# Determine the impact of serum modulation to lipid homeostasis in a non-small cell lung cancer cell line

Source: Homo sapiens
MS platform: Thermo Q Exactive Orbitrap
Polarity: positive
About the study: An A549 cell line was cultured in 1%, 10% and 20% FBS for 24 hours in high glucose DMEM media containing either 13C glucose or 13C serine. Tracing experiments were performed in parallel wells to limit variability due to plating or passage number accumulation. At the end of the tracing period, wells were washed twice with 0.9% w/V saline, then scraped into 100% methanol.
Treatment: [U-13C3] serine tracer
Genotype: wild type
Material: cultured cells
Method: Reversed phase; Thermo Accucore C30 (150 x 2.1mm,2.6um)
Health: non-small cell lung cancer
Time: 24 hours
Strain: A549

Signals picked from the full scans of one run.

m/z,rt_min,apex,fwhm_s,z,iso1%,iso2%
866.817,25.83,8.7e5,8,1,61,20
640.603,25.85,5.5e6,8,1,46,9
1263.171,25.85,1.0e6,6,1,95,44
370.355,25.89,1.6e6,17,-,-,-
369.351,25.92,5.2e6,19,-,-,-
666.619,25.93,8.6e6,8,1,50,9
810.791,25.93,1.6e6,6,1,47,14
671.573,25.93,1.0e6,8,1,50,12
699.678,25.96,5.6e6,7,1,50,10
376.395,25.96,1.6e6,11,1,29,4
958.880,25.97,2.1e6,15,1,63,-
692.634,26.01,2.5e6,15,1,46,-
932.865,26.05,6.5e6,10,1,59,17
725.693,26.06,3.3e6,6,1,49,11
718.650,26.12,3.8e6,8,1,45,10
906.849,26.16,1.2e7,8,1,62,17
911.803,26.16,1.2e6,8,1,61,18
885.788,26.24,8.4e5,7,1,56,19
880.834,26.25,8.8e6,8,1,57,14
654.618,26.34,1.5e6,7,1,44,9
744.666,26.35,1.8e6,13,1,52,14
1060.926,26.39,9.5e5,8,1,75,-
770.682,26.44,6.7e6,7,1,55,12
864.838,26.68,1.1e6,8,1,49,18
675.677,26.77,3.2e6,7,1,46,9
986.911,26.77,2.3e6,12,1,63,21
376.395,26.77,1.5e6,8,1,30,-
1326.277,26.79,1.3e6,7,1,100,50
838.821,26.79,1.2e6,7,1,52,16
668.634,26.82,2.5e7,9,1,51,12
369.351,26.82,1.3e7,9,1,30,4
673.588,26.82,2.5e6,9,1,46,10
1319.235,26.83,8.6e6,6,1,101,44
1324.189,26.83,1.4e6,7,1,88,44
960.895,26.84,4.4e6,10,1,62,20
694.649,26.87,1.6e6,9,1,48,-
720.665,26.95,1.1e6,8,1,49,13
934.880,26.99,2.7e6,16,1,64,19
647.573,27.05,7.9e5,9,1,46,11
642.618,27.07,5.6e6,8,1,43,10
1267.204,27.07,2.8e6,6,1,95,42
908.865,27.13,2.1e6,9,1,59,-
772.697,27.13,1.9e6,7,1,51,15
1014.942,27.58,1.7e6,10,1,67,24
988.927,27.65,4.3e6,8,1,63,20
696.665,27.82,2.3e6,8,1,45,9
369.351,27.82,1.2e6,10,1,27,-
962.911,27.92,3.4e6,10,1,60,19
937.898,28.02,9.4e5,9,1,30,-
936.896,28.05,1.5e6,9,-,-,-
670.649,28.13,1.4e6,8,1,46,10
369.351,28.13,1.2e6,8,1,29,-
1016.958,28.71,1.7e6,9,1,71,24
724.696,28.80,7.8e5,9,1,56,16
990.943,28.81,4.0e6,9,1,65,20
964.927,28.92,1.7e6,8,1,66,24
338.341,29.00,2.9e6,876,1,24,-
570.301,29.25,4.5e6,982,-,-,-
371.101,29.25,1.1e6,927,-,-,-
554.176,29.25,7.7e5,973,-,-,-
1018.973,29.64,9.8e5,9,1,74,29
752.728,29.81,1.6e6,8,1,51,15
780.759,30.91,1.1e6,10,1,60,17
223.063,31.17,9.9e5,870,-,-,-
321.173,31.71,1.8e6,969,-,-,-
341.108,31.71,1.0e6,901,-,-,-
524.270,31.71,8.9e5,980,-,-,-
514.286,32.31,2.4e6,982,-,-,-
393.194,32.81,1.0e6,969,-,-,-
586.270,33.45,7.9e5,974,-,-,-
239.106,34.36,1.0e7,67,1,9,-
261.088,34.37,2.4e6,67,-,-,-
283.070,34.43,2.3e6,68,-,-,-
255.101,34.44,1.4e6,60,-,-,-
365.105,34.60,8.3e5,57,-,-,-
397.146,34.73,1.5e6,77,-,-,-
573.251,34.74,6.7e6,50,1,26,4
325.125,34.74,4.5e6,67,1,15,1
589.225,34.74,1.9e6,40,-,-,-
